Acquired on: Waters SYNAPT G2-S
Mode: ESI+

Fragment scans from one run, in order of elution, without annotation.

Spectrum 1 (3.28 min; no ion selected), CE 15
very strong [over 50%]: m/z 201.0450	279.0920
strong [20 to 50%]: m/z 219.0565	280.0955
medium [5 to 20%]: m/z 72.9370	84.9598	113.9638	118.0845	136.9315	140.0667	154.0782	160.9138	170.9136	171.0339	172.8616	173.0523	174.9844	180.8860	184.9287	185.9267	188.9233	197.8918	202.0494	208.8837	226.8924	301.0742
weak [up to 5%]: m/z 168.9249	196.9337

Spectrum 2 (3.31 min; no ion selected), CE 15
very strong [over 50%]: m/z 201.0453	279.0922
strong [20 to 50%]: m/z 219.0550
medium [5 to 20%]: m/z 72.9368	84.9589	113.9627	131.9739	140.0679	156.9744	164.9075	170.9140	172.8617	173.0513	174.9850	180.8892	184.9278	185.9268	186.9341	188.9232	190.8736	193.9315	196.9313	202.0475	208.8499	208.8815	280.0970
weak [up to 5%]: m/z 95.0852	281.0946

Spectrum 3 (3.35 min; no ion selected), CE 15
very strong [over 50%]: m/z 201.0459	279.0927
strong [20 to 50%]: m/z 219.0572	280.0973
medium [5 to 20%]: m/z 72.9371	84.9594	113.9635	129.0700	131.9742	132.9032	140.0685	144.8670	168.9252	170.9147	171.0364	172.8630	173.0506	180.8874	188.9248	190.8712	196.9306	197.8891	198.9292	202.0495	208.8816	218.8633	220.0594	226.8916

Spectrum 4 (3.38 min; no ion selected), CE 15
very strong [over 50%]: m/z 201.0460	279.0930
medium [5 to 20%]: m/z 72.9371	84.9594	113.9645	114.9499	120.9524	131.9740	140.0668	156.9744	168.9365	170.9135	171.0356	173.0495	174.9859	180.8880	186.9351	188.9246	190.8732	196.9321	197.8914	202.0491	208.8819	218.8649	219.0569	226.8946	280.0921	280.0988

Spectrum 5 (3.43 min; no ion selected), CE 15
very strong [over 50%]: m/z 201.0456	279.0926
strong [20 to 50%]: m/z 219.0571	280.0959
medium [5 to 20%]: m/z 72.9375	84.9595	90.9483	113.9640	118.0865	131.9740	140.0685	156.9760	170.9148	172.8637	173.0507	174.9835	179.8802	182.9162	184.9679	188.9061	188.9253	190.8719	193.9300	196.9317	202.0484	208.8826	272.8561	312.7986

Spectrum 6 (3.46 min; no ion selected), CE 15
very strong [over 50%]: m/z 201.0457	279.0923
strong [20 to 50%]: m/z 219.0560
medium [5 to 20%]: m/z 72.9371	84.9597	90.9466	108.9591	113.9646	131.9742	140.0690	149.0230	156.9751	168.9243	170.9132	171.0353	172.8617	173.0525	174.9847	176.9769	179.8795	180.8876	188.9250	190.8722	202.0476	226.8924	280.0965
weak [up to 5%]: m/z 97.0085	202.0524

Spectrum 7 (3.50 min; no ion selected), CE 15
very strong [over 50%]: m/z 201.0454	279.0918
medium [5 to 20%]: m/z 55.9342	72.9369	84.9604	91.0536	131.9738	140.0672	168.9244	170.9143	172.8617	173.0509	174.9837	180.8884	188.9238	198.8991	202.0495	208.8822	219.0542	219.0599	240.8578	280.0985
weak [up to 5%]: m/z 90.9470	113.9637	116.9676	118.0867	183.9118	185.9282

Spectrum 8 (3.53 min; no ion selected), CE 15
very strong [over 50%]: m/z 201.0457	279.0920
strong [20 to 50%]: m/z 219.0569
medium [5 to 20%]: m/z 72.9371	84.9599	113.9646	131.9743	140.0685	143.8590	149.0249	168.9249	170.9135	172.8633	173.0521	174.9857	185.9277	188.9245	190.8722	196.9326	197.8914	202.0517	208.8807	220.0611	224.9263	280.0933	301.0732	593.4326
weak [up to 5%]: m/z 156.9733

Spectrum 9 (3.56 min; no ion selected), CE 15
very strong [over 50%]: m/z 201.0461	279.0928
medium [5 to 20%]: m/z 72.9365	84.9595	90.9485	108.9595	113.9635	131.9738	140.0686	168.9253	170.9137	171.0351	172.8608	173.0526	174.9834	176.9778	180.8861	188.9235	190.8723	198.9292	202.0510	209.8717	217.1016	219.0564	224.9281	226.8927	280.0941	280.1031

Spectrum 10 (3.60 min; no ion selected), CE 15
very strong [over 50%]: m/z 201.0455	279.0923
strong [20 to 50%]: m/z 219.0569
medium [5 to 20%]: m/z 72.9371	90.9468	97.0066	129.0677	137.9639	140.0677	149.0235	167.9168	170.9153	171.0349	172.8613	173.0520	174.9682	174.9854	180.8869	188.9255	190.8709	192.8713	202.0503	208.8840	217.1062	226.8929	280.0970
weak [up to 5%]: m/z 196.9321	206.9144

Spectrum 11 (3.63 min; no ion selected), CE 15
very strong [over 50%]: m/z 201.0456	279.0921
strong [20 to 50%]: m/z 219.0564
medium [5 to 20%]: m/z 72.9374	84.9589	108.9586	113.9639	140.0676	155.9753	156.9730	171.0380	172.8610	173.0526	174.9863	180.8894	184.9298	186.9341	188.9232	190.8722	197.8918	208.8831	217.1027	280.0957
weak [up to 5%]: m/z 149.9075	178.9212	179.8807	192.9088	226.8926

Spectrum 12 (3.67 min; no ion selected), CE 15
very strong [over 50%]: m/z 201.0460	279.0931
strong [20 to 50%]: m/z 219.0571	280.0948
medium [5 to 20%]: m/z 72.9370	84.9591	90.9465	105.8508	113.9634	118.0864	131.9736	140.0679	149.0230	168.9242	170.9157	171.0359	172.8620	173.0515	174.9843	180.8889	183.0366	186.9364	188.9241	202.0496	206.9153	208.8803	213.8873	217.1052

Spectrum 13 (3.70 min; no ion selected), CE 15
very strong [over 50%]: m/z 201.0458	279.0934
strong [20 to 50%]: m/z 219.0564
medium [5 to 20%]: m/z 72.9367	107.0503	113.9642	129.0685	131.0860	131.9739	140.0678	149.0235	149.9076	170.9136	173.0512	174.9847	180.8880	183.9143	184.9310	186.9345	188.9234	202.0510	208.8831	217.1033	226.8954	251.8454	280.0971
weak [up to 5%]: m/z 84.9587	118.9203

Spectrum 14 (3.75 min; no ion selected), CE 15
very strong [over 50%]: m/z 201.0454	279.0927
strong [20 to 50%]: m/z 219.0558
medium [5 to 20%]: m/z 72.9365	84.9606	91.0539	97.0072	97.9681	113.9635	131.9736	140.0685	152.9032	156.8906	156.9721	170.9151	171.0366	172.8612	173.0509	174.9849	180.8877	188.9239	202.0475	208.8816	217.1031	226.8933	253.8778	280.0954	312.3291

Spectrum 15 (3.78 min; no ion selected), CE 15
very strong [over 50%]: m/z 201.0462	279.0922
strong [20 to 50%]: m/z 219.0565
medium [5 to 20%]: m/z 72.9367	84.9600	97.0075	113.9635	140.0677	156.9748	168.9249	170.9138	172.8622	173.0498	174.9851	180.8884	188.9238	190.8720	202.0474	226.8934	280.0968
weak [up to 5%]: m/z 131.9746	150.9140	155.9752	171.0376	193.9296	197.8909	203.9374	260.8776

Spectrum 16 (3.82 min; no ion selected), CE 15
very strong [over 50%]: m/z 201.0460	279.0933
strong [20 to 50%]: m/z 219.0570
medium [5 to 20%]: m/z 72.9363	84.9596	97.0076	113.9641	118.0860	131.9743	136.0186	140.0672	150.9159	170.9124	172.8597	173.0511	174.9854	179.8796	188.9249	190.8733	202.0495	208.8799	215.9027	217.1057	226.8937	280.0921	280.0986
weak [up to 5%]: m/z 105.0336	201.8631

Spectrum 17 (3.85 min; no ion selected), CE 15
very strong [over 50%]: m/z 201.0458	279.0918
strong [20 to 50%]: m/z 219.0549	280.0959
medium [5 to 20%]: m/z 72.9369	84.9594	97.0075	113.9632	131.9731	138.9632	140.0674	156.9732	168.9258	170.9145	171.0337	172.8613	173.0519	174.9846	186.9401	188.9258	197.8910	202.0494	208.8822	216.9408	217.1046	220.0634
weak [up to 5%]: m/z 161.8709	190.8715

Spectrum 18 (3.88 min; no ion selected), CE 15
very strong [over 50%]: m/z 201.0459	279.0926
strong [20 to 50%]: m/z 219.0548	280.0943
medium [5 to 20%]: m/z 55.9338	72.9367	113.9639	118.0864	131.9745	132.9052	140.0677	168.9252	170.9124	171.0358	172.8622	173.0515	174.9841	180.8880	186.9334	188.9239	202.0504	208.8819	217.1036	226.8939
weak [up to 5%]: m/z 97.9695	131.0854	137.9663	155.9742

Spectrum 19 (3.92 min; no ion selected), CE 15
very strong [over 50%]: m/z 201.0456	279.0920
strong [20 to 50%]: m/z 140.0684	219.0555	280.0956
medium [5 to 20%]: m/z 56.9647	72.9368	84.9605	113.9641	116.9682	131.9723	167.9133	168.9248	170.9136	172.8625	173.0505	174.9843	179.8784	180.8896	185.9270	186.9377	188.9235	190.8745	202.0496	208.8828	224.9269	226.8927	249.0510

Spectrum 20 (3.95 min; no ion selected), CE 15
very strong [over 50%]: m/z 201.0459	279.0926
strong [20 to 50%]: m/z 219.0570	280.0970
medium [5 to 20%]: m/z 72.9370	84.9599	95.0872	97.0068	113.9625	131.9744	140.0679	149.0244	156.9728	168.9256	170.9146	171.0361	172.8634	173.0505	174.9850	180.8892	188.9221	190.8712	196.9332	197.8916	202.0503	208.8833	224.9274	281.1002

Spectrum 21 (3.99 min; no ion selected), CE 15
very strong [over 50%]: m/z 201.0456	279.0925
strong [20 to 50%]: m/z 219.0556	280.0944
medium [5 to 20%]: m/z 72.9373	84.9592	113.9638	129.0697	131.9739	140.0683	160.9118	168.9226	170.9146	171.0358	172.8614	173.0527	174.9857	180.8891	183.9137	185.9278	188.9059	188.9237	190.8703	196.9320	197.8908	217.1060	226.8937	354.7378

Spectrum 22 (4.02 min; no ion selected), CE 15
very strong [over 50%]: m/z 201.0454	279.0933
strong [20 to 50%]: m/z 72.9368	219.0563	279.0865	280.0956
medium [5 to 20%]: m/z 84.9599	90.9479	91.0539	113.9634	119.0848	131.9739	140.0664	140.0707	170.9144	171.0356	172.8616	173.0511	174.9847	180.8875	186.9355	188.9222	190.8720	196.9308	197.8905	202.0501	226.8923	261.1320

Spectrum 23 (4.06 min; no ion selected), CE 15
very strong [over 50%]: m/z 201.0453	279.0913
strong [20 to 50%]: m/z 219.0546	280.0959
medium [5 to 20%]: m/z 72.9368	84.9594	91.0551	113.9621	131.9732	140.0681	149.0234	168.9258	172.8616	173.0501	174.9841	180.8869	185.9282	188.9237	190.8718	202.0473	203.9357	208.8830	217.1059	218.8696	226.8924	261.1292	301.0766	354.3540

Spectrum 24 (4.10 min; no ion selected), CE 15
very strong [over 50%]: m/z 201.0461	279.0926
strong [20 to 50%]: m/z 140.0690	219.0580	280.0967
medium [5 to 20%]: m/z 72.9371	84.9594	113.9648	119.0868	131.9745	137.9631	156.9725	167.9177	171.0354	172.8611	173.0508	174.9855	186.9369	188.9249	190.8738	196.9331	202.0484	206.9133	208.8841	217.1037	218.8651	224.9266	261.1314

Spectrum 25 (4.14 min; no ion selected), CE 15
very strong [over 50%]: m/z 201.0456	279.0931
strong [20 to 50%]: m/z 219.0563
medium [5 to 20%]: m/z 72.9367	90.9477	113.9642	131.9745	140.0677	167.9149	170.9138	172.8618	173.0519	174.9841	184.9289	186.9357	188.9244	196.9329	202.0447	202.0502	208.8845	217.1023	226.8931	261.1308	280.0946
weak [up to 5%]: m/z 156.0424	156.9729	178.9216	180.8875

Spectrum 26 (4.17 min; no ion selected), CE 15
very strong [over 50%]: m/z 201.0455	279.0924
strong [20 to 50%]: m/z 72.9371	140.0684	219.0561	261.1301	280.0956
medium [5 to 20%]: m/z 84.9589	91.0552	113.9634	131.9731	135.1172	168.9249	170.9129	171.0363	172.8625	173.0518	174.9842	180.8882	185.9251	186.9344	188.9250	190.8732	197.8917	202.0487	208.8795	208.8845	226.8943

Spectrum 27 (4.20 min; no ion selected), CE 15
very strong [over 50%]: m/z 201.0459	279.0926
strong [20 to 50%]: m/z 219.0572	261.1302
medium [5 to 20%]: m/z 72.9369	84.9596	105.0335	113.9628	129.0706	140.0686	156.9753	164.9075	168.9252	170.9129	172.8614	173.0513	174.9826	186.9332	188.9242	197.8928	202.0502	208.8825	280.0957
weak [up to 5%]: m/z 55.9341	120.9548	180.8871	217.1050	303.1404

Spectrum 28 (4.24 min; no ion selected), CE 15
very strong [over 50%]: m/z 201.0457	279.0923
strong [20 to 50%]: m/z 140.0674	219.0563
medium [5 to 20%]: m/z 72.9377	84.9595	113.9637	129.0684	131.9753	171.0347	172.8605	173.0513	174.9856	188.9254	197.8904	202.0500	226.8948	261.1317	280.0955	303.1409
weak [up to 5%]: m/z 56.9647	132.9019	149.0231	166.9180	177.1287	198.9292	200.8582	233.0674

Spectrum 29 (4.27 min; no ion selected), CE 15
very strong [over 50%]: m/z 201.0466	279.0926
strong [20 to 50%]: m/z 72.9369	219.0557	280.0959
medium [5 to 20%]: m/z 84.9599	90.9474	108.9592	131.9740	140.0686	149.9078	158.0962	171.0367	172.8624	173.0517	180.8867	186.9342	190.8718	202.0500	204.9423	206.9174	208.8822	217.8581	226.8907	261.1316	281.0508	301.0742	303.1408

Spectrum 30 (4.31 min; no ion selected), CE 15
very strong [over 50%]: m/z 201.0458	279.0924
strong [20 to 50%]: m/z 140.0681
medium [5 to 20%]: m/z 56.9645	72.9375	84.9604	97.0079	113.9632	131.9749	156.9742	158.0962	170.9133	171.0331	172.8612	173.0531	174.9845	176.9776	180.8869	188.9245	190.8727	197.8911	202.0495	219.0576	220.0590	261.1292	280.0963	303.1416
weak [up to 5%]: m/z 118.0875

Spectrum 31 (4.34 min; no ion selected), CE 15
very strong [over 50%]: m/z 201.0463	279.0926
strong [20 to 50%]: m/z 140.0677	219.0568
medium [5 to 20%]: m/z 72.9372	77.0380	84.9592	91.0536	95.0051	113.9638	118.0850	131.9757	149.0245	156.9743	171.0358	172.8626	173.0511	174.9843	179.8813	180.8887	186.9326	188.9245	190.8728	202.0499	217.1053	226.8930	280.0949	413.2622

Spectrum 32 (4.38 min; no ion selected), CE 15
very strong [over 50%]: m/z 201.0456	279.0923
strong [20 to 50%]: m/z 140.0677	219.0571
medium [5 to 20%]: m/z 72.9374	84.9597	90.9475	91.0533	95.0044	113.9635	131.9745	149.0236	152.9039	156.9745	168.9249	170.9136	172.8630	173.0521	174.9841	180.8866	183.0374	197.8900	202.0510	208.8828	220.0616	280.0948	280.1011	303.1442

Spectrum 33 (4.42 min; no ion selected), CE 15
very strong [over 50%]: m/z 201.0458	279.0924
strong [20 to 50%]: m/z 219.0567
medium [5 to 20%]: m/z 72.9372	84.9593	91.0535	97.0079	113.9637	118.0857	131.9736	140.0684	149.0241	156.9754	168.9248	170.9127	172.8620	173.0518	174.9844	180.8876	196.9327	202.0486	202.8697	208.8824	218.8664	226.8943	280.0950	301.0717	358.7655

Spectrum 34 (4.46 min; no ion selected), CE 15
very strong [over 50%]: m/z 201.0454	279.0925
strong [20 to 50%]: m/z 140.0679	219.0569
medium [5 to 20%]: m/z 72.9376	90.9475	91.0540	105.0329	113.9638	116.9722	118.0864	131.9747	150.9149	170.9129	171.0343	172.8590	173.0506	174.9845	188.9235	190.8758	197.8902	202.0490	203.9410	208.8823	213.8861	218.8684	280.0957	305.1555

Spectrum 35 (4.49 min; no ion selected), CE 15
very strong [over 50%]: m/z 201.0461	279.0920
strong [20 to 50%]: m/z 219.0558
medium [5 to 20%]: m/z 72.9367	84.9602	90.9476	91.0547	105.0336	113.9644	120.0252	128.0617	129.0695	131.9733	140.0681	141.0710	156.9745	168.9227	172.8622	173.0518	174.9840	180.8868	190.8714	193.9308	202.0483	208.8824	220.0610	280.0927	280.0993

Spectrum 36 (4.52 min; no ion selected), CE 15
very strong [over 50%]: m/z 201.0464	279.0926
strong [20 to 50%]: m/z 219.0572	280.0954
medium [5 to 20%]: m/z 72.9373	84.9594	91.0548	95.0500	113.9637	115.0545	131.9743	140.0687	170.9140	172.8631	173.0516	174.9854	188.9047	188.9253	202.0502	203.9370	208.8837	217.1037	226.8930	261.1302	299.1961	305.1552	375.2122
weak [up to 5%]: m/z 184.9302

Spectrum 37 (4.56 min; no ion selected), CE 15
very strong [over 50%]: m/z 201.0459	279.0930
strong [20 to 50%]: m/z 219.0561	280.0961	305.1562
medium [5 to 20%]: m/z 72.9362	84.9595	102.9709	105.0337	113.9649	128.0638	131.9733	140.0683	168.9236	171.0357	173.0521	174.9006	174.9853	180.8886	184.9676	190.8705	202.0491	208.8815	301.0738
weak [up to 5%]: m/z 97.0085	172.8643	203.9379	306.1612

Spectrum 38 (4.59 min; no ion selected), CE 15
very strong [over 50%]: m/z 201.0457	279.0925
strong [20 to 50%]: m/z 140.0676	219.0564	305.1550
medium [5 to 20%]: m/z 72.9372	84.9597	90.9480	91.0534	105.0331	113.9634	118.0863	131.9740	171.0346	172.8617	173.0509	174.9845	183.0335	185.9269	188.9246	190.8702	202.0468	202.0523	280.0923	280.1000	347.1673	375.2090	895.1976

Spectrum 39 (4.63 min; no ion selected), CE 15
very strong [over 50%]: m/z 201.0465	279.0914
strong [20 to 50%]: m/z 140.0672	219.0567	280.0955	305.1561
medium [5 to 20%]: m/z 72.9369	97.0078	113.9636	129.0686	131.0865	138.9646	141.0095	156.9743	162.8775	171.0347	172.8607	173.0500	174.9851	188.9242	197.8892	202.0486	208.8821	305.1635	347.1700	365.1759	371.1277	389.1379

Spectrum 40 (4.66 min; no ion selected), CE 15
very strong [over 50%]: m/z 201.0456	279.0915
strong [20 to 50%]: m/z 219.0570
medium [5 to 20%]: m/z 72.9374	84.9602	105.0346	113.9651	118.0861	128.0611	128.9510	131.9759	140.0669	158.0961	170.9142	172.8621	173.0508	174.9840	180.8863	197.8910	202.0525	203.9375	208.8825	234.9503	280.0954	301.0732	305.1581	347.1626	371.1337

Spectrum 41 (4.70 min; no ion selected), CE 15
very strong [over 50%]: m/z 201.0454	279.0924
strong [20 to 50%]: m/z 280.0944
medium [5 to 20%]: m/z 72.9371	105.0334	113.9638	116.9656	131.9728	140.0675	149.0217	155.9732	156.0414	170.9156	171.0357	172.8621	173.0507	174.9831	180.8886	193.9305	202.0495	208.8850	219.0556	299.1994	303.1424	305.1548	347.1684	375.2126	389.1409

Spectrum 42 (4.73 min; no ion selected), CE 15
very strong [over 50%]: m/z 201.0460	279.0922
strong [20 to 50%]: m/z 140.0692	219.0569
medium [5 to 20%]: m/z 72.9378	74.0962	90.9468	91.0549	97.0086	113.9639	131.0846	131.9737	133.1019	155.9743	168.9248	170.9128	172.8624	173.0507	174.9855	180.8869	202.0507	220.0586	280.0942	281.0990	305.1566	347.1610	375.2122	413.2645

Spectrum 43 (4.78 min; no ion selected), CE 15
very strong [over 50%]: m/z 201.0464	279.0926
strong [20 to 50%]: m/z 140.0681	219.0564	280.0951
medium [5 to 20%]: m/z 72.9370	74.0967	90.9474	91.0550	113.9640	131.9746	138.9650	141.9592	145.1004	149.0237	168.9244	168.9352	170.9126	172.8607	173.0531	174.9836	183.9115	186.9349	188.9251	203.9373	208.8822	261.1277	305.1593

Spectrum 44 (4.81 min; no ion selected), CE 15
very strong [over 50%]: m/z 201.0462	279.0921
strong [20 to 50%]: m/z 140.0681	280.0990
medium [5 to 20%]: m/z 72.9363	91.0530	105.0336	105.0702	113.9635	116.9710	117.0694	118.0874	145.1027	156.9757	168.9290	171.0341	173.0523	174.9837	180.8893	188.9247	190.8721	203.9362	208.8843	219.0545	219.0593	305.1579	349.1801	371.1287

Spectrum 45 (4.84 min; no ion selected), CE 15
very strong [over 50%]: m/z 201.0462	279.0922
strong [20 to 50%]: m/z 219.0570
medium [5 to 20%]: m/z 72.9365	84.9597	91.0549	95.0495	105.0340	131.9746	140.0681	141.0706	167.9164	168.9252	171.0359	172.8614	173.0502	174.9844	180.8872	183.9121	196.9297	202.0502	208.8832	220.0597	280.0960	305.1549	349.1856	371.1314	375.2147

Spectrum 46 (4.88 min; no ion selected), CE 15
very strong [over 50%]: m/z 201.0465	279.0922
strong [20 to 50%]: m/z 140.0682	219.0563	280.0980	349.1843
medium [5 to 20%]: m/z 72.9369	84.9596	91.0544	105.0341	105.0701	113.9631	121.1016	128.0632	131.9745	141.0705	156.9746	168.9240	172.8618	173.0525	174.9846	188.9244	190.8725	202.0497	203.9380	208.8818	349.1720	375.2127

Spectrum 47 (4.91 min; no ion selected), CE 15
very strong [over 50%]: m/z 201.0461	279.0935	349.1819
strong [20 to 50%]: m/z 140.0683	219.0549
medium [5 to 20%]: m/z 72.9373	84.9596	90.9481	91.0542	105.0336	105.0706	113.9648	168.9253	173.0518	188.9249	190.8725	202.0497	203.9384	208.8816	261.1308	280.0923	280.0993	350.1862	371.1295	372.1370	375.2133	389.1360	391.1893

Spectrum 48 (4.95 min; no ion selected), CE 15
very strong [over 50%]: m/z 201.0459	279.0926
strong [20 to 50%]: m/z 219.0564	349.1830
medium [5 to 20%]: m/z 72.9371	84.9599	129.0712	131.9738	140.0686	156.9731	172.8635	173.0513	174.9846	180.8880	186.9348	188.9240	197.8911	203.9355	215.1234	280.0964	317.2086	319.1362	350.1852	365.1598	371.1333	375.2162	391.1939
weak [up to 5%]: m/z 299.1961

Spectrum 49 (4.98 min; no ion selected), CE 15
very strong [over 50%]: m/z 201.0464	279.0918
strong [20 to 50%]: m/z 140.0682	219.0554	280.0968
medium [5 to 20%]: m/z 72.9370	84.9597	91.0538	97.0074	105.0340	105.0696	113.9640	118.0852	129.0690	131.0853	145.0645	168.9247	171.0337	173.0522	174.9848	188.9250	202.0491	208.8830	349.1831	375.2108	389.1402	391.1887	409.2039

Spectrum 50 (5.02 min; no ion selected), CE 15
very strong [over 50%]: m/z 201.0464	279.0920
strong [20 to 50%]: m/z 219.0577
medium [5 to 20%]: m/z 72.9371	84.9593	90.9480	91.0538	102.9703	105.0330	105.0691	129.0697	131.0857	140.0682	156.9749	168.9243	169.1006	170.9126	172.8616	173.0515	174.9854	202.0482	208.8812	215.1244	280.0954	349.1831	371.1309	375.2107	391.1895

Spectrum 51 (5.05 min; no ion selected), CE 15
very strong [over 50%]: m/z 201.0456	279.0927
strong [20 to 50%]: m/z 140.0682
medium [5 to 20%]: m/z 72.9376	84.9593	91.0540	97.0075	105.0332	113.9639	131.9743	138.9637	141.0685	168.9256	170.9118	174.9843	186.9344	188.9238	202.0502	219.0518	219.0574	280.0942	299.1971	301.0752	349.1830	371.1316	375.2138	389.1421	409.2045
